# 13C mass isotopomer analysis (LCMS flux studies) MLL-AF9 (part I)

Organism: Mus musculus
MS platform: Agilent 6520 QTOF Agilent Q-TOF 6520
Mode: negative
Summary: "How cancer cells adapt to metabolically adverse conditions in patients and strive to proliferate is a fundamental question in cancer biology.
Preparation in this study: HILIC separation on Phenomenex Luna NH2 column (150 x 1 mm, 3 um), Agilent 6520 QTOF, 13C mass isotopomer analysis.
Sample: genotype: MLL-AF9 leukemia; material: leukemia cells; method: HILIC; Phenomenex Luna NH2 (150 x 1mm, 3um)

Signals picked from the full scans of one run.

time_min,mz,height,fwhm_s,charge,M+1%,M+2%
27.59,645.448,7.5e3,56,1,41,-
27.59,479.104,6.9e3,11,-,-,-
27.59,836.543,6.6e3,38,-,-,-
27.60,258.920,1.0e4,103,-,-,-
27.65,671.464,8.9e3,90,-,-,-
27.67,469.111,1.5e4,12,1,38,54
27.67,433.135,7.5e3,13,1,33,22
27.72,667.146,1.9e4,13,1,55,72
27.72,399.051,7.1e3,167,-,-,-
27.80,515.150,1.8e5,15,1,39,49
27.80,479.172,3.2e4,17,1,39,19
27.85,466.128,7.1e3,34,-,-,-
27.87,713.185,1.4e5,17,1,54,58
27.87,659.198,2.3e4,16,1,52,28
27.89,579.103,9.0e3,4,1,45,-
27.90,465.128,1.6e4,38,-,-,-
27.92,789.537,6.8e3,43,-,-,-
27.94,727.113,1.1e4,26,1,59,-
27.97,786.529,2.7e5,41,1,46,12
28.02,729.112,7.7e3,25,1,51,28
28.05,579.116,1.3e4,14,1,39,-
28.05,833.118,7.7e3,22,1,60,68
28.05,719.173,6.2e3,38,1,50,34
28.10,773.152,9.5e4,30,1,61,69
28.10,577.123,2.8e4,27,1,39,-
28.14,575.116,4.2e4,26,1,44,-
28.15,777.150,1.6e4,32,-,-,-
28.22,579.088,7.6e3,4,-,-,-
28.24,787.204,1.6e4,19,1,61,70
28.24,592.168,1.0e4,19,-,-,-
28.25,746.525,9.2e3,45,-,-,-
28.27,589.168,4.2e4,19,1,47,57
28.29,553.192,7.3e3,20,1,48,28
28.32,800.544,7.2e3,32,1,56,-
28.42,635.209,5.9e5,22,1,47,52
28.42,599.231,7.0e4,21,1,49,22
28.44,391.288,1.1e4,64,-,-,-
28.45,849.171,1.0e4,33,1,53,-
28.47,774.532,6.4e3,41,1,51,-
28.55,812.544,2.6e4,35,1,51,18
28.55,847.171,1.3e4,33,1,70,-
28.60,913.580,9.9e3,58,1,56,23
28.62,367.243,5.3e4,56,1,26,38
28.62,649.136,6.4e3,40,-,-,-
28.67,715.510,1.0e4,82,-,-,-
28.68,579.076,7.5e3,132,-,-,-
28.72,772.545,7.6e3,46,1,53,-
28.73,714.507,2.3e4,82,-,-,-
28.75,741.526,6.3e3,99,-,-,-
28.77,805.985,2.7e4,4,-,-,-
28.77,996.013,1.4e4,4,1,22,-
28.77,663.188,1.0e4,26,1,56,67
28.78,695.175,1.5e5,29,1,51,60
28.78,887.564,8.3e3,100,-,-,-
28.82,740.522,1.3e4,111,-,-,-
28.85,805.985,1.2e4,4,-,-,-
28.87,908.264,1.3e4,30,-,-,-
28.92,907.262,1.8e4,31,-,-,-
28.92,909.260,1.5e4,28,1,52,-
28.93,709.226,2.0e4,29,-,-,-
28.93,443.239,1.4e4,43,-,-,-
28.93,445.234,6.4e3,64,1,41,-
28.97,711.225,1.2e4,29,1,50,-
28.98,710.229,1.2e4,26,-,-,-
29.05,393.276,1.8e4,21,1,25,38
29.07,853.275,9.3e3,30,1,67,40
29.10,837.549,3.3e4,36,1,82,-
29.15,839.559,1.1e4,37,1,33,-
29.23,967.229,1.7e4,47,1,76,83
29.32,865.572,3.7e4,43,1,27,-
29.37,863.566,2.5e5,40,1,48,-
29.65,365.263,7.0e3,57,1,29,-
29.67,389.307,1.7e4,68,1,29,-
29.70,788.544,1.0e5,58,-,-,-
29.75,789.548,4.8e4,57,-,-,-
29.77,890.586,1.8e4,48,-,-,-
29.80,790.551,1.4e4,59,-,-,-
29.82,889.581,3.5e4,45,-,-,-
29.82,575.499,2.9e4,148,-,-,-
29.82,891.591,6.5e3,46,-,-,-
29.87,829.285,5.3e4,41,1,63,67
29.90,793.307,8.0e3,36,-,-,-
30.02,574.496,7.7e4,148,-,-,-
30.02,805.985,6.2e3,4,-,-,-
30.13,576.496,3.4e4,151,1,36,24
30.22,768.532,8.2e3,195,-,-,-
30.32,723.515,3.6e4,91,-,-,-
30.37,722.512,7.4e4,88,-,-,-
30.38,849.603,6.3e3,55,-,-,-
30.40,889.251,7.5e3,76,-,-,-
30.45,797.548,8.7e3,132,-,-,-
30.47,672.496,8.1e3,60,-,-,-
30.57,748.527,2.2e4,87,1,51,-
30.60,818.591,1.4e4,150,-,-,-
30.62,796.547,2.1e4,135,-,-,-
30.68,819.594,7.3e3,149,-,-,-
30.78,795.550,2.2e4,133,-,-,-
30.85,794.547,4.6e4,135,-,-,-
31.02,744.554,1.2e4,176,-,-,-
31.35,698.512,6.9e4,60,-,-,-
31.37,515.280,1.6e4,64,-,-,-
31.40,699.514,3.2e4,62,-,-,-
31.42,516.282,6.9e3,71,-,-,-
31.43,724.525,2.3e4,138,-,-,-
31.47,700.521,1.0e4,96,-,-,-
31.48,517.277,9.5e3,59,-,-,-
31.67,725.529,1.2e4,97,-,-,-
31.73,1025.361,6.9e3,83,1,62,-
31.85,1024.363,7.2e3,81,-,-,-
31.90,1023.361,8.1e3,81,-,-,-
32.03,996.015,1.3e4,4,-,-,-
32.03,805.991,7.4e3,4,-,-,-
32.33,820.564,3.4e4,153,1,50,-
32.33,823.570,7.1e3,202,-,-,-
32.43,791.542,1.2e4,65,-,-,-
32.45,822.565,1.6e4,150,-,-,-
32.48,790.539,2.5e4,63,-,-,-
33.58,890.640,7.3e3,75,-,-,-
